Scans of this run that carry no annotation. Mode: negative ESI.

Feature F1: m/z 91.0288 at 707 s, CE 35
91.0289 / 100
74.9895 / 59
50.0024 / 23
59.9661 / 10
64.0180 / 4

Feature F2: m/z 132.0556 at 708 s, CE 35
91.0289 / 100
132.0556 / 87
67.0289 / 77
74.9926 / 33
105.0446 / 33
81.0445 / 22
65.0133 / 12
64.0180 / 9
50.0024 / 7
93.0000 / 7
68.9492 / 4
90.0338 / 3
50.0337 / 3
81.0838 / 3

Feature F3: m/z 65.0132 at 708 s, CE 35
65.0133 / 100
64.0054 / 3
64.9690 / 1
64.9884 / 1

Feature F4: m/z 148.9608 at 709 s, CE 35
148.9608 / 100
74.9925 / 58
75.9933 / 1
90.9322 / 1
106.0398 / 1
90.9701 / 1
76.0957 / 1
106.0190 / 1
75.9762 / 1
75.8949 / 1

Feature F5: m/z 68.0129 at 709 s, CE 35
68.0129 / 100
50.0024 / 33
65.9973 / 3
53.0178 / 1
52.0310 / 1

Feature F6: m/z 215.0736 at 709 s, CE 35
215.0735 / 100
66.9648 / 22
148.9609 / 14
149.1154 / 13
65.9570 / 10
147.0998 / 7
143.9996 / 5
93.0526 / 5
144.0079 / 5
142.9964 / 4
174.9404 / 4
138.0387 / 3
92.0493 / 3
132.9832 / 3

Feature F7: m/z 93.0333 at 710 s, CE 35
93.0333 / 100
73.0103 / 8
65.0133 / 7
74.9895 / 3
65.9973 / 3
65.0384 / 2
90.9701 / 2
66.0165 / 1

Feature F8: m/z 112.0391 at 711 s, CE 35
112.0393 / 100
70.0625 / 44
61.0913 / 39
96.9684 / 35
60.0789 / 34
56.0308 / 33
58.0637 / 32

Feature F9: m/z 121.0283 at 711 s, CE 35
121.0283 / 100
93.0333 / 14
65.9972 / 10
94.9916 / 5
65.0133 / 4
106.0269 / 4
53.0321 / 3
101.0058 / 3
75.0658 / 3

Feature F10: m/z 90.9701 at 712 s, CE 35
90.9701 / 100
74.9895 / 8
50.0024 / 5
78.8734 / 1
56.0544 / 1
62.9357 / 1

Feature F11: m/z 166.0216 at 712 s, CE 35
79.9561 / 100
122.0316 / 98
121.0284 / 17
166.0221 / 12
80.9639 / 8
74.9926 / 5
124.0503 / 4
150.0083 / 3
90.0085 / 2
81.0444 / 2
136.0518 / 2
82.0398 / 2
97.0393 / 2
79.0365 / 2

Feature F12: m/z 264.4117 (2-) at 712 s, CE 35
225.4427 / 100
237.9317 / 87
251.4230 / 83
225.9416 / 82
238.9307 / 73
290.9218 / 71
238.4321 / 62
224.9418 / 56
251.9212 / 53
250.9224 / 50
216.4374 / 47
216.9364 / 44
260.4276 / 38
308.9321 / 34

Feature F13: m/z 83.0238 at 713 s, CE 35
83.0238 / 100
66.9579 / 2
65.0132 / 1

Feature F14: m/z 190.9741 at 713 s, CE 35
190.9741 / 100
164.9386 / 4
132.9832 / 4
150.9583 / 1
90.9701 / 1
74.9926 / 1

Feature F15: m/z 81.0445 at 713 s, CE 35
81.0445 / 100
65.0133 / 17
64.0180 / 6

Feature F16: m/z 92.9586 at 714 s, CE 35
65.0133 / 100
92.9586 / 83
73.0103 / 54
65.9973 / 39
90.9700 / 29
74.9895 / 26
65.0385 / 23
66.0337 / 17
76.9865 / 9
68.9896 / 9
82.0608 / 8

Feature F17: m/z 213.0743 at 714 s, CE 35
213.0779 / 100
64.9690 / 21
149.1154 / 12
63.9612 / 10
147.0998 / 8
142.0041 / 5
141.0005 / 4
93.0526 / 4
92.0493 / 3
136.0427 / 3
157.0152 / 2
137.0461 / 2
156.0116 / 2
65.9684 / 2

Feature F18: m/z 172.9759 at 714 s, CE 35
132.9833 / 100
172.9760 / 81
74.9926 / 46
154.9464 / 43
129.0547 / 12
90.9701 / 11
132.0556 / 9
146.0350 / 6
65.0133 / 5
111.0439 / 4
91.0289 / 4
146.0714 / 4
119.0240 / 4
133.9840 / 3

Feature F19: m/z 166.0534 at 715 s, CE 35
166.0535 / 100
79.9561 / 49
122.0317 / 43
121.0284 / 8
80.9640 / 4
124.0506 / 3
74.9925 / 2
90.0085 / 1
150.0083 / 1
97.0395 / 1
81.0443 / 1
154.0336 / 1
54.0159 / 1

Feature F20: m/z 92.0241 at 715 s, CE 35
65.0133 / 100
92.0242 / 76
50.0024 / 6
59.9660 / 2

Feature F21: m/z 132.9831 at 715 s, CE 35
132.9833 / 100
74.9926 / 9
93.0002 / 2
65.0133 / 2
106.0397 / 1
91.0289 / 1
67.0288 / 1

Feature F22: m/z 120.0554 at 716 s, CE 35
120.0555 / 100
61.9871 / 8
79.0289 / 3
65.0133 / 3
93.0334 / 2
78.9085 / 1

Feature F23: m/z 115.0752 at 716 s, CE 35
115.0753 / 100
71.0126 / 89
74.9926 / 27
71.0489 / 13
89.0134 / 6
73.0394 / 6
50.8996 / 5
88.9241 / 4

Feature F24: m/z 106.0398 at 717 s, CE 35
106.0398 / 100
65.0133 / 15
64.0180 / 10
59.9952 / 1
79.0288 / 1

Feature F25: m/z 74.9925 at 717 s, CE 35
74.9925 / 100

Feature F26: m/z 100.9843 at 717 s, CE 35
74.9926 / 100
58.0286 / 22
56.9945 / 19
57.0334 / 9
51.9035 / 7

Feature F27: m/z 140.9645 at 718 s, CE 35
74.9925 / 100
63.9611 / 4
140.9644 / 2
75.9932 / 2
76.9967 / 2
114.0084 / 1

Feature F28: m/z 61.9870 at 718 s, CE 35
61.9871 / 100
61.9951 / 15

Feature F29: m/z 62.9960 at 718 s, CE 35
62.9961 / 100

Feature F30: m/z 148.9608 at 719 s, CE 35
148.9608 / 100
74.9925 / 59
106.0398 / 2
75.9933 / 2
90.9699 / 1
90.9323 / 1
81.0445 / 1
122.0345 / 1

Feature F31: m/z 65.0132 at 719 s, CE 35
65.0133 / 100
64.0055 / 3
64.9690 / 1

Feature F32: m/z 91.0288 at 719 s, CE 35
91.0289 / 100
74.9896 / 46
50.0024 / 20
64.0181 / 7
65.0134 / 3

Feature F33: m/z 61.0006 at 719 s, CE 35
60.9919 / 100

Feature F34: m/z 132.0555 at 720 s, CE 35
91.0289 / 100
132.0557 / 91
67.0289 / 71
105.0446 / 36
74.9926 / 29
81.0445 / 19
65.0132 / 17
93.0000 / 6
77.0133 / 6
64.0180 / 5
90.0336 / 4
100.9929 / 3
90.0165 / 3
66.0568 / 3

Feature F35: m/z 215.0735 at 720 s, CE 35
215.0735 / 100
66.9648 / 21
149.1155 / 13
148.9608 / 13
65.9570 / 11
147.0998 / 8
144.0079 / 5
143.9996 / 5
142.9963 / 4
174.9403 / 4
93.0527 / 4
159.0105 / 3
138.0383 / 3
92.0493 / 3

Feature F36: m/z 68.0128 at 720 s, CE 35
68.0129 / 100
50.0024 / 39
65.9973 / 4

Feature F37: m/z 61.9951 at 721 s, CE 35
61.9871 / 100
61.9951 / 15

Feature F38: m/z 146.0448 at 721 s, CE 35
85.0282 / 100
105.0446 / 15
146.0451 / 13
102.0548 / 13
119.0237 / 7
119.0433 / 6
81.0446 / 6
128.0340 / 5
84.0523 / 5
77.0133 / 5
119.0604 / 4
135.0858 / 3
123.9452 / 3
80.9637 / 3

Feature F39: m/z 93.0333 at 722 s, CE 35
93.0333 / 100
65.0133 / 9
73.0102 / 6
65.9973 / 4
90.9702 / 2
74.9895 / 2
65.0383 / 2

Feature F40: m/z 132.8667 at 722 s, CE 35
132.8667 / 100
74.9925 / 51
93.0000 / 18
91.0290 / 7
106.0398 / 6
65.0132 / 5

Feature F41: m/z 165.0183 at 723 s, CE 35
121.0283 / 100
165.0185 / 11
90.9701 / 4
82.0398 / 2
149.0086 / 2

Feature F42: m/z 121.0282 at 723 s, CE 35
121.0283 / 100
93.0333 / 15
65.9973 / 12
94.9917 / 8
65.0133 / 7
94.0286 / 5
79.0291 / 5

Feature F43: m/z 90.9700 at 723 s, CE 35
90.9701 / 100
74.9895 / 9
50.0024 / 4
59.9661 / 1
64.0781 / 1
86.0064 / 1

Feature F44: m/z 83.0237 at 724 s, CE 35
83.0238 / 100
66.9580 / 2
81.0334 / 1
65.0133 / 1
68.0004 / 1

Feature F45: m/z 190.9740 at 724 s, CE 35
190.9742 / 100
164.9386 / 4
132.9832 / 3
90.9701 / 2
150.9584 / 1
74.9925 / 1
172.9638 / 1

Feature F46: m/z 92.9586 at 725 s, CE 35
92.9587 / 100
65.0133 / 96
73.0102 / 92
65.9973 / 53
90.9700 / 33
74.9895 / 26
65.0384 / 23
66.0337 / 17
66.0165 / 11
72.0375 / 11
64.0055 / 10
70.0132 / 10
54.0031 / 9

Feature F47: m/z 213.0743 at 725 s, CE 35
213.0779 / 100
64.9690 / 22
149.1155 / 13
63.9612 / 10
147.0998 / 8
142.0041 / 5
93.0527 / 4
141.0005 / 4
92.0493 / 3
136.0427 / 3
157.0153 / 2
148.1121 / 2
156.0115 / 2
137.0462 / 2

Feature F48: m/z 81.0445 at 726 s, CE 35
81.0445 / 100
65.0133 / 19
64.0180 / 5

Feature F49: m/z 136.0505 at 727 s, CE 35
136.0506 / 100
118.0399 / 34
133.9843 / 31
109.0396 / 30
61.9872 / 20
65.0134 / 19
106.0401 / 18
96.0318 / 17
63.9612 / 17
67.0289 / 16
127.1087 / 15

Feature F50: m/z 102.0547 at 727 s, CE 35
102.0548 / 100
73.0283 / 28
74.9926 / 16
75.9931 / 11

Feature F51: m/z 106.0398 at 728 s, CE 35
106.0398 / 100
65.0133 / 14
64.0180 / 11
59.9953 / 2
60.0257 / 1
79.0290 / 1

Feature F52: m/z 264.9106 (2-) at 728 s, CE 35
290.9218 / 100
225.9414 / 59
308.9336 / 56
251.9209 / 56
238.9318 / 48
216.9358 / 39
238.9468 / 33
225.4429 / 32
78.9577 / 28
239.4314 / 24
172.9760 / 23
316.9011 / 21
282.9161 / 21
238.4326 / 20

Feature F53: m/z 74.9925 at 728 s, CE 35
74.9925 / 100

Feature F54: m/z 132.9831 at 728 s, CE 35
132.9832 / 100
74.9925 / 8
93.0000 / 3
91.0289 / 2
65.0132 / 1
106.0399 / 1
67.0289 / 1

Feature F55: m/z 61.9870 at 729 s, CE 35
61.9871 / 100
61.9951 / 16

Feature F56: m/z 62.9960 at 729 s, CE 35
62.9961 / 100
60.9919 / 1

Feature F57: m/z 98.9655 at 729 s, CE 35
63.0291 / 100
82.0377 / 81
60.8956 / 75
82.9735 / 73

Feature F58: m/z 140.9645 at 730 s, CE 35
74.9925 / 100
63.9612 / 6
75.9932 / 2
140.9646 / 2
93.0333 / 1
77.9339 / 1
133.8809 / 1

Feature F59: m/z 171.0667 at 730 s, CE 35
171.0668 / 100
144.0558 / 35
65.0133 / 30
127.0755 / 25
105.0446 / 23
89.0133 / 16
129.9986 / 13
148.9610 / 13
78.9578 / 13
130.0401 / 11
129.0446 / 9
96.9589 / 8
111.1507 / 4
120.0400 / 4

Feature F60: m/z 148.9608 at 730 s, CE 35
148.9608 / 100
74.9925 / 58
90.9701 / 2
106.0397 / 2
75.9933 / 1
76.0864 / 1
109.0403 / 1
96.0248 / 1

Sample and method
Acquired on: Q Exactive
Preparation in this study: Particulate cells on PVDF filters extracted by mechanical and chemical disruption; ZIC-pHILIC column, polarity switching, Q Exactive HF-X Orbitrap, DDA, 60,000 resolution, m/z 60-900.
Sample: dose: 90 nM; time: 0 hours; material: marine particulate matter on filter; setting: Puget Sound seawater, 8 m depth, summer; method: HILIC negative mode DDA; latitude and longitude as deposited: 48.15 N, 123.01 W; treatment: 13C7,15N-labelled homarine
Dataset: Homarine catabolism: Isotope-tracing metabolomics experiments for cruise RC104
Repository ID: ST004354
